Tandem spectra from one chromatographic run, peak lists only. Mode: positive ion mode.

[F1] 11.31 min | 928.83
m/e;I(rel)
55.02;199
85.99;186
106.68;96
123.55;93
127.11;330
129.08;112
133.10;284
163.14;94
199.00;128
203.18;108
259.24;156
275.25;332
287.24;272
341.31;409
342.31;193
342.37;106
356.77;92
436.07;232
483.54;127
513.82;227
543.45;104
579.54;104
579.58;104
585.69;97
596.16;115
607.57;1000
608.61;158
610.90;161
627.53;851
627.65;101
655.59;300
730.08;161
768.33;124
785.47;206
928.72;159
928.83;118

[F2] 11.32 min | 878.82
m/e;I(rel)
71.08;36
84.25;58
89.06;97
105.45;61
111.15;43
120.77;32
187.04;32
218.00;33
224.14;38
247.24;104
259.60;40
305.58;33
361.02;47
380.74;52
399.84;54
409.01;46
551.50;133
577.51;472
577.99;54
578.52;51
579.53;608
579.69;37
579.76;31
580.54;196
605.55;1000
605.68;31
606.10;33
606.25;31
606.55;162
640.63;44
793.01;33
861.65;56
862.79;92
878.80;41

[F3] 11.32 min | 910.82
m/e;I(rel)
57.03;154
79.26;103
81.08;234
96.95;107
158.08;139
164.63;111
182.07;137
186.27;103
192.26;106
198.35;154
203.19;109
301.66;103
313.63;129
333.51;128
339.28;170
372.23;105
376.91;103
395.30;145
421.92;1000
422.02;130
465.48;103
482.01;115
562.35;116
575.64;103
584.07;103
625.52;482
627.51;192
653.55;782
654.58;149
654.74;104
694.21;103
756.88;120
876.36;158
910.79;479
910.89;145
911.14;101

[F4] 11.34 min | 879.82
m/e;I(rel)
45.05;155
56.60;60
59.06;98
71.09;74
94.47;220
97.11;51
99.31;40
105.97;40
115.73;53
128.23;42
187.80;39
204.09;131
222.22;46
265.28;38
363.35;41
370.88;40
551.47;42
551.52;91
552.55;88
577.52;370
578.52;812
579.23;42
579.53;371
580.54;428
585.41;37
605.55;585
606.55;1000
606.65;90
606.77;56
606.98;40
634.59;44
767.33;523
767.50;57
767.58;45
879.74;59
879.80;76

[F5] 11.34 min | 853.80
m/e;I(rel)
57.07;114
57.09;42
60.06;53
60.08;38
69.07;52
82.66;36
83.08;83
85.10;59
95.08;82
111.12;34
214.20;32
222.23;41
239.23;54
240.24;83
240.28;31
551.50;521
551.59;79
551.67;32
552.51;447
579.54;843
579.67;74
580.01;31
580.54;1000
580.80;74
580.87;33
581.61;31
583.52;45
585.16;31
608.55;35
769.59;39
853.70;45

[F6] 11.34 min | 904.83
m/e;I(rel)
71.05;57
83.09;50
109.10;82
125.13;49
135.11;72
135.15;42
169.19;105
221.14;39
221.20;35
265.24;57
275.29;67
291.26;69
577.51;219
579.52;83
580.38;41
603.53;609
604.52;45
605.55;1000
605.78;43
606.28;42
631.56;249
632.55;67
743.83;80
746.19;44

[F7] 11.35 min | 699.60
m/e;I(rel)
56.34;207
57.07;116
71.09;123
71.25;62
85.10;203
89.01;238
97.10;253
99.12;89
105.00;1000
109.10;57
111.12;132
127.14;155
127.38;62
141.16;174
143.02;54
143.09;62
168.22;57
177.07;62
182.21;66
197.24;281
225.17;87
245.81;57
253.26;133
375.29;142
382.00;57
383.28;122
425.74;54
429.31;191
523.75;54
559.43;86
566.51;59
606.94;58
623.40;70
681.68;78
699.54;158
699.59;156

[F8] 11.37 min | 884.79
m/e;I(rel)
43.79;115
83.08;527
83.11;111
89.77;170
111.25;267
128.35;110
144.11;255
157.37;115
201.62;121
240.28;437
267.42;125
271.75;127
295.72;100
341.25;158
341.29;181
354.27;112
388.08;128
388.74;121
417.38;114
419.16;102
464.49;101
579.52;187
599.50;262
605.57;149
618.44;107
627.53;458
643.59;128
662.29;194
718.60;98
769.41;101
784.08;115
858.64;111
872.32;135
884.69;289
884.78;1000
884.87;258

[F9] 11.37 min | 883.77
m/e;I(rel)
44.49;47
47.53;44
59.06;104
60.96;46
61.79;45
81.06;233
84.09;135
102.40;43
111.54;43
117.07;55
119.08;96
126.48;44
156.78;44
277.68;46
305.25;172
305.32;74
328.94;46
343.81;42
344.13;41
346.46;41
380.05;53
440.80;41
483.10;43
503.81;47
504.88;40
555.56;57
595.55;83
627.53;63
635.88;50
806.68;41
824.74;134
854.95;41
875.01;50
883.77;1000
883.93;75
884.06;85

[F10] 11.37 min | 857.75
m/e;I(rel)
41.04;47
62.49;72
67.03;108
73.46;44
84.83;62
98.70;49
104.59;50
109.10;248
109.19;45
113.15;72
120.79;47
125.83;47
143.39;54
166.46;61
171.74;54
172.10;129
190.98;47
305.73;43
332.67;45
338.31;91
340.10;45
347.39;50
373.61;47
427.99;50
453.04;51
495.33;44
501.36;47
527.87;65
601.52;47
623.27;47
696.71;62
826.01;51
857.76;1000
857.89;297
858.01;51
858.09;44

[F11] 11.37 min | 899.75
m/e;I(rel)
42.60;60
76.92;80
78.40;63
108.77;71
109.10;85
140.00;85
140.73;63
149.89;60
153.23;68
154.23;64
159.32;63
163.12;84
215.28;73
219.11;63
225.17;90
272.31;67
275.38;90
285.78;60
318.98;69
338.36;69
341.87;85
367.76;123
381.92;60
419.78;68
466.70;63
482.01;63
487.70;69
489.59;69
608.81;142
717.07;68
794.83;68
821.54;73
830.43;91
879.10;68
887.92;86
899.73;1000

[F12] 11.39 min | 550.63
m/e;I(rel)
43.05;139
43.47;71
57.26;66
58.23;55
87.05;77
91.84;63
99.79;59
100.53;49
102.27;57
115.22;55
119.01;52
122.05;49
138.39;53
142.18;55
158.79;52
159.98;56
160.98;62
182.34;73
187.23;50
204.00;51
230.01;50
279.43;55
308.65;56
331.59;67
349.97;62
402.66;51
403.12;66
405.68;56
409.87;55
414.96;95
445.20;66
446.35;59
494.21;58
508.87;51
533.75;51
550.63;1000

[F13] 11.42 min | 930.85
m/e;I(rel)
50.01;91
72.10;107
72.44;197
78.59;89
93.61;85
131.07;85
164.15;93
282.24;97
306.76;93
364.38;104
391.61;171
496.63;129
512.30;221
603.54;1000
604.51;167
605.53;480
607.54;130
608.55;274
614.03;102
629.54;235
631.56;585
631.61;373
632.55;229
632.60;142
633.57;401
634.57;145
634.62;138
657.57;125
657.64;120
686.89;89
699.89;93
809.73;151
891.44;96
913.81;148
930.80;118
930.92;112

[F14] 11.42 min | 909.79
m/e;I(rel)
40.54;66
55.13;50
55.98;50
57.85;53
61.52;67
69.92;172
81.80;53
94.72;57
107.39;74
112.32;49
125.24;53
137.46;62
183.91;131
237.07;59
245.69;53
258.07;65
263.27;53
284.88;50
330.21;54
339.27;55
423.53;53
495.19;53
497.99;53
521.32;69
527.02;65
551.30;57
592.31;65
644.92;51
654.26;57
661.82;57
678.55;69
848.38;56
880.35;49
909.59;69
909.79;1000
909.94;89

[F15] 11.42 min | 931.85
m/e;I(rel)
41.04;528
82.26;127
83.08;175
96.28;127
100.66;136
125.47;146
130.23;244
131.66;198
154.13;128
178.22;156
191.18;185
265.27;151
289.48;360
294.27;137
372.86;165
383.62;126
397.36;166
400.76;136
442.58;157
474.65;137
534.48;127
535.38;127
543.55;128
602.52;226
603.52;591
604.54;146
608.51;126
629.56;756
629.71;127
631.56;719
632.57;1000
667.06;197
682.70;126
731.40;165
931.62;388
931.76;136

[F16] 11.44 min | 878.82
m/e;I(rel)
41.07;40
55.06;42
81.07;60
83.08;43
85.59;39
97.10;47
109.10;40
111.11;58
114.40;35
116.65;53
247.10;67
264.82;36
390.61;35
409.05;35
420.11;45
464.25;35
496.57;35
551.51;43
577.51;737
578.11;34
578.54;108
579.52;868
579.63;57
580.55;62
580.63;45
580.79;35
605.55;1000
605.73;67
606.56;42
606.70;40
606.76;33
695.25;47
769.37;35
791.08;33
878.66;53
878.81;161

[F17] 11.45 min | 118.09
m/e;I(rel)
42.03;1000
42.05;261
46.75;151
47.45;149
47.52;132
52.72;119
57.49;176
58.08;191
58.09;160
59.07;373
59.09;137
61.77;124
80.76;180
85.21;119
89.54;159
91.04;118
94.03;329

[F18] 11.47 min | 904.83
m/e;I(rel)
53.26;37
59.84;71
79.05;96
149.59;39
150.84;41
165.16;71
180.88;38
239.27;39
263.24;89
264.68;54
278.95;41
292.66;41
299.02;52
325.98;39
440.68;44
460.94;48
517.97;39
563.77;38
572.64;39
575.51;67
576.13;38
596.70;37
603.53;1000
603.97;49
604.52;54
605.55;759
607.56;300
607.72;41
621.85;46
631.55;60
631.63;41
632.65;39
663.51;41
713.92;38
891.17;39
904.56;41

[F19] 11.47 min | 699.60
m/e;I(rel)
43.02;469
57.07;587
69.07;307
71.09;407
73.04;474
85.23;115
90.47;314
97.11;184
99.12;120
105.00;1000
105.04;169
106.00;329
107.02;339
113.12;473
114.98;176
123.01;139
125.14;162
127.03;143
129.63;119
131.08;497
167.18;169
172.88;115
229.89;191
245.14;305
248.65;123
288.12;118
299.77;191
317.22;187
318.80;115
357.33;170
429.31;301
430.61;174
580.56;115
699.58;354
699.66;591
699.74;177

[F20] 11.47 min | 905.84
m/e;I(rel)
56.87;315
67.60;126
91.05;116
100.09;133
155.10;115
226.95;236
237.13;128
267.26;393
339.28;178
341.34;161
392.20;124
392.78;583
392.86;109
404.34;147
514.97;116
564.75;134
568.51;210
584.32;293
603.53;1000
603.62;187
603.72;120
604.54;648
604.75;178
605.54;484
606.55;621
607.34;122
607.58;721
607.80;116
632.57;196
633.10;115
659.62;125
672.00;151
679.31;117
748.61;120
771.52;116
905.82;304

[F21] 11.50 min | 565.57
m/e;I(rel)
66.03;84
71.46;92
73.69;90
76.91;78
121.06;102
131.38;73
135.29;68
140.08;73
151.19;73
154.17;101
200.98;73
201.05;75
211.87;73
240.03;79
252.34;84
259.56;69
267.26;204
281.29;124
282.27;938
282.38;113
282.42;74
283.29;348
299.30;461
309.32;266
311.60;73
327.34;351
327.40;119
366.10;274
391.60;1000
391.67;208
391.78;81
408.32;68
516.21;68
537.43;67
547.35;205
565.33;85

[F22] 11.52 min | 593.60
m/e;I(rel)
41.22;50
42.56;75
43.05;139
45.03;234
63.37;44
68.19;44
77.22;48
77.58;49
78.44;107
102.01;71
116.69;68
132.92;51
151.22;45
156.29;45
166.14;44
200.31;78
211.48;44
215.86;76
229.93;44
261.25;83
309.32;385
309.39;61
310.30;1000
319.56;50
327.33;524
327.39;88
328.21;142
402.12;99
489.21;44
542.93;44
578.25;66
580.20;54
586.44;51
593.51;214
593.60;104
593.66;46

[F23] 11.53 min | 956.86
m/e;I(rel)
67.06;83
95.09;221
95.12;122
95.16;82
96.92;426
96.95;93
137.14;117
155.19;82
167.24;81
201.18;99
201.71;76
203.20;260
207.10;190
249.25;131
267.27;73
305.14;71
313.24;83
334.69;78
345.28;87
350.92;81
362.20;76
371.31;132
541.34;82
587.50;94
589.84;110
607.54;244
612.43;227
629.55;80
629.61;133
655.57;1000
655.65;233
656.66;93
693.34;116
771.39;99
901.47;83
956.91;128

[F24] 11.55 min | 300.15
m/e;I(rel)
48.96;405
56.87;90
66.69;106
73.52;172
92.21;92
93.06;235
95.87;99
106.06;1000
106.43;109
115.52;114
117.24;99
119.00;170
120.09;109
122.80;100
129.48;105
129.92;90
141.19;107
157.23;106
187.97;110
202.66;97
206.13;106
207.72;90
225.88;93
235.59;113
236.51;94
264.99;121
300.15;227

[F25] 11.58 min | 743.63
m/e;I(rel)
45.04;1000
45.08;141
50.87;151
66.04;265
74.62;149
80.12;131
81.14;264
81.81;119
119.08;130
121.98;198
132.37;192
147.77;134
159.23;191
177.54;225
177.60;112
186.02;113
203.94;149
235.62;129
310.40;211
311.02;131
317.69;119
374.41;111
411.62;119
412.40;111
440.03;139
458.63;110
472.43;244
578.25;110
589.43;114
605.20;144
620.12;119
680.11;119
699.58;311
724.37;441
743.52;187
743.73;674

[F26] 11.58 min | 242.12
m/e;I(rel)
42.18;44
42.29;46
51.74;64
52.80;45
68.57;43
69.50;43
74.53;44
85.34;64
89.40;51
94.06;67
100.05;49
103.44;50
106.07;1000
106.10;115
106.12;95
111.10;67
112.67;59
120.50;43
125.96;50
129.27;46
142.71;50
185.73;49
213.91;46
218.84;46
229.33;68

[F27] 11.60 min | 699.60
m/e;I(rel)
57.07;365
69.07;175
71.09;808
71.12;172
74.35;96
83.08;199
85.10;412
85.14;132
89.00;222
95.08;141
97.09;198
99.12;153
103.41;91
105.00;1000
111.11;317
115.02;143
123.01;289
125.14;148
125.16;106
139.14;189
141.16;175
141.19;107
147.22;184
163.14;172
177.50;109
310.28;146
357.28;364
357.33;116
412.58;197
413.85;122
429.31;281
456.87;363
491.86;117
665.26;135
699.58;572
699.65;300

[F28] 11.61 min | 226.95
m/e;I(rel)
40.15;80
50.32;73
52.37;76
84.96;145
99.70;73
100.10;73
106.06;167
116.43;87
118.00;80
122.48;1000
126.98;73
135.68;89
136.21;77
142.00;80
153.00;90
154.79;74
177.66;88

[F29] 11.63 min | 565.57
m/e;I(rel)
57.81;172
61.08;241
70.43;136
75.95;154
84.28;368
89.59;127
102.18;131
105.77;225
121.01;155
159.39;138
177.21;162
184.18;135
209.33;177
224.09;203
257.95;143
281.30;539
281.38;245
282.29;539
282.37;159
283.05;173
299.31;1000
309.31;135
310.33;279
316.80;293
327.33;359
338.98;135
354.62;170
379.11;350
381.81;128
424.92;263
432.77;158
446.54;159
466.80;145
509.97;142
547.56;244
565.57;218

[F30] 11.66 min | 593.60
m/e;I(rel)
43.31;45
56.56;45
69.07;225
69.09;50
78.21;46
78.47;45
84.82;45
85.66;46
86.12;45
87.19;45
134.02;47
167.94;65
179.49;65
193.21;45
204.16;64
215.91;46
244.19;42
268.80;43
272.00;42
273.88;64
279.92;49
309.33;341
310.04;58
310.21;113
310.31;1000
310.52;49
311.30;174
327.33;192
350.49;49
365.46;46
377.10;57
392.28;49
466.90;46
562.99;49
574.60;49
593.61;214

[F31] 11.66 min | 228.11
m/e;I(rel)
47.79;58
53.36;63
58.56;61
77.03;78
80.34;68
93.05;63
106.06;1000
106.14;74
120.37;58
121.43;81
131.35;58
133.09;58
133.76;92
143.09;61
149.11;68
150.04;369
160.30;58
163.46;58
168.87;60
176.46;69
186.07;235
210.00;64
211.50;69
216.72;59

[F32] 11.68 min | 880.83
m/e;I(rel)
41.09;44
57.57;47
58.31;156
107.80;43
170.17;84
204.09;201
211.87;49
212.84;43
212.89;43
254.62;43
277.11;45
278.95;44
310.45;57
374.49;43
388.33;43
400.38;47
401.76;55
410.69;44
414.54;43
429.12;46
457.84;43
464.75;66
496.41;55
545.49;46
555.64;60
579.53;1000
579.60;140
580.14;44
582.23;50
588.22;66
591.61;103
592.09;47
607.57;687
649.43;46
683.91;50
880.78;156

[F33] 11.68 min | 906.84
m/e;I(rel)
48.13;103
70.58;186
95.09;193
97.11;131
153.22;362
174.14;105
198.08;126
219.72;281
235.06;102
259.14;179
297.52;121
305.50;141
321.21;126
331.94;125
394.99;209
418.51;230
572.27;126
577.53;282
579.54;199
592.41;104
605.55;1000
605.67;104
606.18;103
606.55;320
607.59;464
607.79;113
607.89;117
633.57;498
633.64;119
634.58;505
637.34;131
670.95;149
736.51;150
788.52;100
837.89;100
889.61;105

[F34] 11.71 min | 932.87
m/e;I(rel)
43.38;167
44.82;149
50.30;143
55.05;307
64.90;144
108.22;139
129.96;150
145.02;141
222.09;139
230.25;159
239.74;168
243.43;158
273.00;136
273.18;142
395.36;674
525.35;255
577.52;419
577.93;140
591.45;158
603.52;223
604.54;214
605.19;261
605.55;447
613.09;164
631.57;287
633.57;1000
633.67;197
634.08;146
636.48;213
656.58;195
659.59;410
660.58;259
733.92;158
882.60;196
932.47;140
932.86;154

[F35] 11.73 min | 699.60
m/e;I(rel)
51.12;94
54.37;80
57.07;237
57.11;64
71.09;102
75.95;68
85.10;107
85.23;82
89.01;93
95.08;150
105.00;1000
105.69;80
107.01;200
107.04;73
123.01;137
125.14;176
143.01;128
143.03;92
156.21;64
162.51;64
177.02;81
177.11;248
181.81;68
249.47;143
289.35;113
413.31;86
429.30;274
429.36;94
489.35;87
587.34;225
665.61;282
699.43;135
699.49;146
699.58;219
699.63;135
699.75;76

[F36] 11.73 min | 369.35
m/e;I(rel)
42.92;104
57.08;144
66.33;88
67.05;159
69.07;292
69.27;92
79.05;925
79.08;143
81.07;1000
83.09;260
83.11;133
84.89;98
91.06;203
93.07;247
95.09;113
107.08;299
107.10;97
109.10;187
117.07;94
121.10;426
127.05;184
135.12;97
137.13;153
145.10;321
147.12;148
149.13;345
149.21;87
161.13;708
175.14;95
203.74;112
215.17;164
229.20;160
243.21;122
257.23;188
332.77;266
348.69;250

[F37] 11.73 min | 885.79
m/e;I(rel)
60.06;95
99.19;92
134.44;97
139.12;160
141.55;113
145.77;91
153.94;103
163.01;98
174.03;117
193.51;100
207.58;100
236.26;96
261.34;260
262.18;95
270.05;96
292.50;163
311.32;89
313.84;90
356.33;118
377.97;118
480.52;88
499.65;100
548.07;141
574.40;258
579.54;108
672.24;88
690.87;89
708.49;114
710.56;148
712.05;110
778.84;139
818.93;88
823.49;95
885.64;111
885.79;1000
885.91;109

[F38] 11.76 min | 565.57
m/e;I(rel)
45.27;150
46.15;147
83.08;196
83.10;133
88.53;179
89.34;117
97.10;234
109.01;132
119.72;127
132.33;119
140.29;149
154.75;117
177.12;128
179.77;135
199.94;157
212.21;150
226.41;119
268.70;117
275.28;117
281.29;508
281.34;139
282.28;633
282.33;126
299.31;266
309.26;135
309.34;243
310.30;1000
321.82;133
327.34;350
338.19;190
366.20;136
386.63;119
431.63;140
456.87;135
477.47;122
565.57;367

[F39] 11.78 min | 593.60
m/e;I(rel)
55.18;86
57.08;159
62.74;75
81.78;75
94.66;77
96.64;78
99.90;191
125.13;104
129.08;131
179.45;135
250.42;87
252.51;88
267.48;80
267.83;78
281.09;88
298.34;102
309.33;250
310.31;1000
310.38;138
310.69;80
312.81;102
327.34;106
383.27;104
386.28;84
402.50;78
422.90;88
444.92;94
456.17;89
465.27;155
491.66;78
506.69;101
532.38;154
532.42;121
575.57;91
593.40;115
593.58;241

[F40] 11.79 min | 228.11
m/e;I(rel)
48.27;68
53.51;68
59.27;75
60.45;88
63.48;107
71.08;74
88.60;91
93.05;380
93.09;96
93.88;83
103.06;85
105.09;65
106.07;1000
106.11;130
107.12;68
108.64;151
116.93;66
120.03;142
120.42;68
141.32;71
156.52;85
168.04;333
168.08;134
186.05;90
186.09;75
189.99;69
202.48;70
204.42;85
211.35;85
217.07;81
225.50;68

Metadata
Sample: method: Q-TOF, positive mode, MS/MS; run type: pooled QC
Data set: Metabolomics Workbench ST000339 - GNPS - Metabolites in peritoneal macrophages and bone marrow derived macrophages
Keywords: Metabolomics Workbench, ST000339
